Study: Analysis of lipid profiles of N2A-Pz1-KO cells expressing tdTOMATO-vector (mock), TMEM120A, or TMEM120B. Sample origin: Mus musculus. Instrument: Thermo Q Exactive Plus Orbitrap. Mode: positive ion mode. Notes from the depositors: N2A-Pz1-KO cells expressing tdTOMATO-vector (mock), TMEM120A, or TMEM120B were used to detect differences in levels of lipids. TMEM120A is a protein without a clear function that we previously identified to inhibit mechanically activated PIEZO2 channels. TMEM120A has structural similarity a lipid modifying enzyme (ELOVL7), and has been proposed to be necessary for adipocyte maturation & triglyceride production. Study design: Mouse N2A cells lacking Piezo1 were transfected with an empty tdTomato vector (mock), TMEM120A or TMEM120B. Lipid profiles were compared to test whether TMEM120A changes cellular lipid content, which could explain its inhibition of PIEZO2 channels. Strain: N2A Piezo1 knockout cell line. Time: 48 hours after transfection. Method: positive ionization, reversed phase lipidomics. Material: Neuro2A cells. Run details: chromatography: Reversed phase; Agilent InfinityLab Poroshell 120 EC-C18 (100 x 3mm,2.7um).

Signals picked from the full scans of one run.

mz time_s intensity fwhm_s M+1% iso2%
336.3255 776 1.8e5 7 - -
390.3360 776 1.7e5 10 - -
563.9153 776 1.7e5 16 - -
666.5062 777 1.1e6 14 - -
715.5739 777 5.0e5 9 56 -
935.5612 777 4.4e5 12 71 -
367.3201 777 3.1e5 13 - -
591.5339 777 3.0e5 18 - -
292.1021 777 2.7e5 10 - -
735.5717 777 2.6e5 17 - -
730.5031 777 2.4e5 7 - -
772.5465 777 2.1e5 25 - -
817.5770 777 2.1e5 11 - -
263.0810 777 2.0e5 7 - -
413.3620 777 1.9e5 29 - -
805.6055 777 1.9e5 4 - -
1652.0992 777 1.7e5 4 - -
752.5191 778 1.3e6 13 40 -
862.6238 778 9.1e5 7 53 -
1209.7812 778 8.1e5 12 73 41
719.9418 778 8.1e5 8 - -
850.5586 778 5.6e5 15 72 -
563.5391 778 3.1e5 15 - -
857.5714 778 2.8e5 21 - -
1138.7541 778 2.4e5 5 74 -
817.6418 778 2.0e5 11 - -
931.6088 779 1.6e6 12 - -
823.5682 779 8.0e5 12 - -
790.5943 779 6.5e5 10 53 -
709.5366 779 5.3e5 8 44 -
666.5327 779 3.8e5 9 - -
512.4668 779 3.1e5 12 - -
1154.7482 779 2.8e5 12 - -
531.4075 779 2.6e5 7 - -
1725.1089 779 2.1e5 18 116 -
440.4093 779 1.6e5 7 - -
538.5188 780 1.2e6 9 33 -
688.4906 780 7.8e5 14 40 -
667.5095 780 4.9e5 9 - -
734.5682 780 4.9e5 13 - -
759.5518 780 4.2e5 15 - -
613.5674 780 3.5e5 11 - -
778.5945 780 3.3e5 28 39 -
736.4903 780 3.0e5 12 - -
670.4670 780 2.8e5 7 - -
825.5601 780 2.4e5 9 - -
796.5471 780 2.1e5 3 - -
611.5602 780 1.8e5 7 - -
720.4431 780 6.5e5 11 - -
780.5730 780 5.2e5 17 - -
614.4982 780 2.8e5 9 - -
1438.8775 780 2.8e5 7 79 -
827.5620 780 2.7e5 13 - -
267.2677 780 2.6e5 12 - -
860.5403 781 1.0e6 12 68 22
777.5463 781 6.3e5 12 - -
814.5229 781 2.3e5 27 - -
239.1484 781 2.2e5 45 - -
761.5876 781 1.7e5 17 - -
469.3282 782 6.8e5 11 37 -
732.9498 782 5.7e5 11 70 -
712.4897 782 4.6e5 12 63 -
810.6198 782 4.3e5 13 64 -
367.3354 782 1.9e5 4 - -
803.5787 783 6.3e5 16 - -
868.6258 783 6.2e5 22 - -
740.5201 783 4.5e5 16 47 -
573.6074 783 3.2e5 10 - -
781.5760 783 2.8e5 15 - -
281.2834 783 2.5e5 4 - -
691.5461 784 1.3e6 16 23 -
830.5511 784 1.1e6 17 49 -
664.6228 784 8.4e5 11 38 -
704.5453 784 5.4e5 9 - -
826.5587 784 4.3e5 15 - -
1433.1029 784 2.9e5 6 68 -
618.4023 784 2.2e5 10 - -
803.5613 784 2.0e5 19 - -
1539.1028 784 1.7e5 5 - -
776.5419 784 1.3e6 14 - -
894.6057 784 1.1e6 11 45 -
425.3618 784 1.0e6 18 - -
849.5837 784 9.4e5 13 - -
856.5676 784 5.7e5 17 - -
856.5892 784 4.9e5 9 - -
1407.1431 784 4.5e5 9 - -
1512.1387 784 3.8e5 8 - -
589.5550 784 3.3e5 15 - -
802.5352 784 2.8e5 12 - -
1235.7972 784 2.7e5 5 - -
733.9524 784 2.4e5 7 - -
383.3514 784 2.4e5 9 - -
1459.1187 784 2.2e5 8 - -
398.3412 784 2.0e5 14 - -
782.5581 785 1.0e6 10 - -
816.5681 785 6.9e5 17 - -
613.5548 785 6.4e5 12 - -
890.6099 785 6.1e5 11 57 -
737.6026 785 5.2e5 11 - -
877.5790 785 5.2e5 10 - -
776.5792 785 4.7e5 12 - -
762.5066 785 4.4e5 12 - -
381.3720 785 4.4e5 8 - -
1255.7872 785 3.8e5 11 - -
716.5467 785 3.8e5 4 - -
785.5676 785 2.7e5 15 - -
767.5250 785 2.4e5 12 - -
1726.1148 785 1.7e5 5 109 -
706.5118 786 1.4e6 12 51 -
703.5491 786 9.9e5 9 54 -
617.5495 786 5.9e5 12 52 -
449.3528 786 5.1e5 12 - -
675.4948 786 4.1e5 16 - -
918.6052 786 3.4e5 17 47 -
895.5658 786 2.9e5 12 - -
697.4777 786 2.3e5 12 - -
356.3517 786 1.9e5 15 - -
227.2001 786 1.9e5 12 - -
1465.8939 786 1.6e5 9 - -
758.5585 787 1.4e6 12 - -
1436.0668 787 7.4e5 9 92 -
1226.8062 787 7.1e5 12 70 -
794.6448 787 5.3e5 6 - -
850.5877 787 3.9e5 14 - -
1703.1250 787 3.4e5 6 - -
426.3653 787 3.4e5 15 - -
769.5772 787 3.1e5 7 - -
808.6055 787 2.8e5 8 58 -
766.5378 787 2.7e5 6 - -
1425.0696 787 2.5e5 6 - -
1701.1094 787 2.1e5 12 85 -
357.3356 787 2.1e5 7 - -
1517.1079 787 1.6e5 5 - -
807.6571 788 7.1e5 9 - -
1486.0820 788 5.7e5 9 102 -
830.5682 788 5.6e5 13 72 -
716.0461 788 4.4e5 7 - -
1406.1399 788 4.1e5 7 - -
682.6338 788 4.0e5 16 - -
1595.1070 788 3.6e5 7 115 -
1572.1127 788 3.6e5 8 50 -
1511.1349 788 3.5e5 7 - -
652.6231 788 3.0e5 12 67 -
744.4926 788 2.3e5 5 - -
1410.0532 788 2.0e5 7 125 -
656.4879 788 1.7e5 9 - -
707.1337 788 1.6e5 3 - -
717.5273 789 8.5e5 7 79 -
707.5078 789 7.8e5 11 - -
579.5341 789 7.1e5 13 46 -
226.2525 789 6.8e5 10 - -
572.5030 789 5.8e5 11 47 -
1472.1251 789 5.6e5 8 77 50
822.5630 789 4.0e5 15 - -
789.5795 789 3.8e5 7 - -
1444.1756 789 3.6e5 4 85 -
217.1067 789 3.2e5 24 - -
738.6084 789 3.1e5 7 - -
777.5820 789 2.7e5 14 - -
1396.0725 789 2.6e5 8 88 -
878.5823 789 2.3e5 8 - -
706.4957 789 7.2e5 11 42 -
793.6417 789 7.1e5 12 - -
764.5906 789 5.6e5 10 49 -
1450.0816 789 4.1e5 12 - -
869.6292 789 3.1e5 22 - -
1424.0659 789 3.1e5 7 - -
899.5991 789 2.8e5 9 - -
763.5097 789 2.7e5 9 - -
770.5294 789 2.3e5 14 - -
1210.8122 790 1.2e6 8 112 40
607.5561 790 1.1e6 12 20 -
416.3880 790 1.0e6 11 36 -
1462.0819 790 7.6e5 12 89 -
655.5653 790 5.9e5 16 - -
775.5660 790 4.1e5 12 - -
788.5755 791 7.0e5 8 - -
760.6275 791 5.9e5 10 61 -
746.5583 791 4.9e5 12 - -
915.5945 791 4.3e5 10 69 -
1497.0915 791 3.5e5 6 60 -
852.5735 791 2.6e5 11 - -
1228.8123 791 2.4e5 11 - -
1677.1089 791 2.2e5 7 - -
461.3663 791 2.2e5 7 - -
806.5872 791 2.0e5 7 - -
777.5628 792 1.4e6 12 52 -
737.6390 792 1.2e6 10 - -
678.5421 792 8.2e5 12 - -
740.5569 792 5.1e5 7 - -
1580.1081 792 4.9e5 8 72 -
1513.1004 792 4.3e5 16 - -
1451.0847 792 3.8e5 7 - -
808.6609 792 3.2e5 12 - -
1680.1311 792 3.0e5 9 - -
857.5904 792 2.6e5 21 - -
621.9733 792 2.6e5 42 - -
1422.0884 792 2.3e5 7 - -
369.3915 792 2.2e5 5 - -
1544.0835 792 1.8e5 11 - -
1489.1007 793 7.1e5 12 - -
1471.1936 793 3.8e5 8 55 -
1655.1281 793 3.5e5 9 92 -
656.5686 793 3.0e5 12 - -
1461.0666 793 2.3e5 7 - -
804.2316 793 1.8e5 8 - -
1435.1200 794 1.7e6 8 87 32
774.5627 794 9.1e5 14 - -
1498.1405 794 8.1e5 7 80 -
662.5103 794 7.5e5 12 48 -
664.4903 794 6.1e5 13 43 -
799.5446 794 5.8e5 9 45 -
537.5235 794 3.9e5 13 - -
492.4767 794 3.9e5 7 - -
920.6208 794 2.9e5 15 - -
701.5115 794 2.7e5 15 - -
252.2680 794 1.9e5 7 - -
354.3724 794 1.3e6 10 - -
510.4876 794 9.0e5 12 33 -
731.0387 794 7.7e5 10 - -
270.3149 794 5.2e5 8 - -
1096.8101 794 4.2e5 5 - -
1679.1264 794 3.9e5 9 - -
1496.0865 794 2.9e5 7 - -
816.6102 794 2.6e5 16 - -
771.5122 794 2.6e5 8 - -
739.5965 794 2.2e5 7 - -
605.5205 794 1.7e5 8 - -
819.6574 795 1.1e6 14 - -
512.5031 795 7.5e5 13 35 -
1476.0961 795 4.9e5 13 85 -
732.4903 795 4.5e5 12 - -
724.5483 795 4.3e5 10 - -
1681.1421 795 3.6e5 12 - -
1621.1218 795 3.5e5 9 89 -
829.5772 795 3.0e5 9 - -
815.5944 795 3.0e5 12 - -
1509.1089 795 2.9e5 10 106 -
283.2625 795 1.7e5 7 - -
733.5218 796 1.6e6 12 - -
739.5087 796 1.1e6 14 - -
1488.0971 796 9.8e5 10 - -
1523.1068 796 7.6e5 13 72 -
714.5058 796 6.5e5 18 55 -
790.6063 796 6.4e5 12 - -
1597.1227 796 4.8e5 12 85 -
314.3046 796 4.7e5 8 - -
1524.1559 796 4.6e5 10 - -
635.5002 796 3.7e5 12 - -
1442.0946 796 3.7e5 8 - -
793.5400 796 3.4e5 20 - -
755.0354 796 3.1e5 12 - -
798.5633 796 3.0e5 13 - -
1457.9187 796 3.0e5 7 107 -
1462.8740 796 2.9e5 5 - -
1460.0663 796 2.6e5 7 - -
682.5605 796 2.5e5 9 - -
382.3673 796 2.3e5 9 - -
1545.0887 796 2.3e5 8 - -
235.1687 796 2.0e5 7 - -
1440.8916 797 1.1e6 7 91 42
355.3758 797 4.0e5 10 - -
745.0478 797 3.4e5 9 - -
1461.1351 797 3.4e5 11 - -
1438.1274 797 2.6e5 7 - -
733.1829 797 2.6e5 11 - -
833.6726 798 1.3e6 12 52 -
820.6611 798 6.6e5 9 - -
737.5870 798 4.4e5 10 - -
824.5789 798 4.2e5 19 67 -
828.5731 798 4.2e5 15 - -
502.4460 798 3.6e5 12 - -
718.5637 798 2.6e5 12 - -
731.9416 798 2.5e5 7 - -
591.9464 798 2.3e5 6 - -
861.6032 798 1.9e5 7 - -
1522.1038 799 9.4e5 12 - -
1238.8169 799 7.4e5 14 44 -
805.5769 799 7.4e5 19 - -
770.5079 799 5.5e5 11 - -
1512.0969 799 4.5e5 16 - -
1109.8182 799 4.3e5 9 85 -
1682.1477 799 3.5e5 6 - -
791.6098 799 3.0e5 7 - -
731.9232 799 2.8e5 14 - -
735.2789 799 2.5e5 9 - -
921.6239 799 2.1e5 5 - -
810.5253 799 1.8e5 4 - -
734.9596 799 9.6e5 9 - -
1525.1585 799 5.7e5 10 - -
875.5997 799 4.1e5 12 - -
946.7176 799 2.9e5 6 - -
744.9491 799 2.5e5 7 - -
605.5298 799 2.5e5 12 - -
1570.1002 799 2.1e5 7 - -
913.5766 800 1.5e6 14 50 -
758.6030 800 9.3e5 3 - -
619.4103 800 9.1e5 8 67 -
1466.9078 800 8.9e5 14 105 48
1538.1133 800 7.9e5 15 128 -
722.4556 800 6.7e5 9 - -
822.5842 800 5.8e5 15 56 -
814.5906 800 5.5e5 14 - -
1452.0974 800 5.4e5 8 102 43
852.6034 800 5.4e5 10 - -
1624.1431 800 5.4e5 10 69 -
1549.1208 800 4.6e5 11 48 -
862.5548 800 4.4e5 15 - -
274.0915 800 4.4e5 11 - -
1488.8899 800 3.2e5 7 - -
1449.1066 800 1.9e5 9 - -
796.5965 801 1.3e6 17 24 -
1237.8135 801 1.1e6 11 - -
804.5727 801 1.1e6 21 - -
793.3291 801 8.0e5 12 - -
518.4927 801 6.3e5 11 - -
750.5642 801 5.4e5 16 - -
1122.8264 801 4.0e5 7 - -
1422.0513 801 2.9e5 9 - -
1650.1561 801 2.8e5 8 - -
860.5993 801 2.6e5 16 - -
896.6219 801 2.1e5 6 - -
757.0535 802 1.4e6 10 - -
1263.8288 802 8.2e5 14 - -
717.5622 802 7.3e5 24 - -
859.6887 802 5.2e5 14 - -
828.5500 802 4.3e5 15 57 -
341.3044 802 2.1e5 5 - -
758.5396 803 1.5e6 12 - -
704.5587 803 1.1e6 16 47 -
632.4179 803 8.5e5 10 68 -
805.5549 803 7.6e5 13 - -
764.6157 803 6.3e5 10 - -
694.5381 803 5.0e5 8 63 -
1463.5319 803 4.3e5 6 - -
1553.1536 803 3.9e5 8 - -
917.6100 803 2.6e5 6 - -
360.3230 803 1.9e5 5 - -
935.6398 803 5.9e5 10 - -
758.6142 803 5.8e5 12 - -
661.5159 803 4.4e5 15 - -
1548.1140 803 4.2e5 17 - -
657.5810 803 4.0e5 8 - -
591.5705 803 3.7e5 10 - -
851.5996 804 1.2e6 11 - -
780.6094 804 1.1e6 13 - -
385.3459 804 8.1e5 12 - -
712.4882 804 3.9e5 12 - -
758.5122 804 3.6e5 13 - -
751.5690 804 3.4e5 12 - -
804.5508 805 1.5e6 13 - -
1264.8321 805 7.3e5 14 39 -
737.5679 805 6.3e5 10 - -
1591.1476 805 4.0e5 9 - -
1483.9339 805 3.3e5 12 - -
816.6221 805 3.2e5 11 - -
770.2245 805 2.9e5 12 - -
236.1124 805 2.8e5 11 - -
796.5247 805 2.6e5 10 - -
1496.0663 805 2.2e5 9 - -
1570.1515 805 2.1e5 6 - -
770.5683 806 1.5e6 20 - -
537.5068 806 1.0e6 12 - -
762.5802 806 9.9e5 11 - -
1564.1296 806 7.5e5 10 96 -
769.5561 806 6.9e5 16 - -
1448.0661 806 4.2e5 7 95 -
476.4456 806 3.9e5 13 - -
765.6191 806 2.1e5 6 - -
1478.1117 807 9.8e5 8 109 -
460.4354 807 8.7e5 11 - -
1474.1204 807 5.1e5 6 104 -
845.6729 807 4.7e5 18 65 -
767.0809 807 4.7e5 7 - -
786.5032 807 4.5e5 11 - -
1384.1093 807 3.4e5 6 77 -
782.0604 807 2.9e5 6 - -
519.4961 807 2.4e5 10 - -
833.6370 807 2.1e5 10 - -
758.2847 807 9.2e5 10 46 -
934.6369 807 8.5e5 14 - -
1445.1628 807 8.0e5 8 108 43
586.4379 807 6.8e5 10 43 -
1535.1740 807 6.7e5 6 80 -
777.3272 807 5.6e5 16 - -
538.1616 807 5.6e5 8 - -
1590.1436 807 5.1e5 9 - -
1499.1730 807 4.5e5 7 96 -
425.4459 807 4.4e5 9 - -
804.3263 807 3.9e5 15 - -
687.5581 807 3.6e5 6 - -
860.6924 807 3.5e5 11 - -
366.2633 807 2.8e5 11 - -
830.5661 808 1.3e6 11 53 -
1504.1280 808 1.2e6 7 94 -
730.5743 808 1.0e6 10 - -
842.6254 808 9.3e5 10 - -
1506.2172 808 6.0e5 10 116 -
703.5268 808 5.4e5 14 - -
781.6128 808 5.4e5 14 - -
